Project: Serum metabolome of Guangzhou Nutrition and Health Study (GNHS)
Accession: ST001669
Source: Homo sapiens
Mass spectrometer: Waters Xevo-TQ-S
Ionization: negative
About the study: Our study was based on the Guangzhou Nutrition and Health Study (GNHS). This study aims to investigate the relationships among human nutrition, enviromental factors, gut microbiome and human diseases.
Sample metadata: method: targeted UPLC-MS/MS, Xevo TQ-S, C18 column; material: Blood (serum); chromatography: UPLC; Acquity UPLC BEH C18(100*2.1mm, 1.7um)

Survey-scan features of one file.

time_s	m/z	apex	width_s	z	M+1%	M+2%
436	443.100	1.3e4	2	-	-	-
436	596.100	3.5e4	2	-	-	-
449	600.100	2.7e3	1	-	-	-
454	596.100	5.8e6	3	-	-	-
454	600.100	1.7e6	3	-	-	-
468	596.100	1.5e4	2	-	-	-
472	600.100	3.1e3	2	-	-	-
477	596.100	7.8e3	2	-	-	-
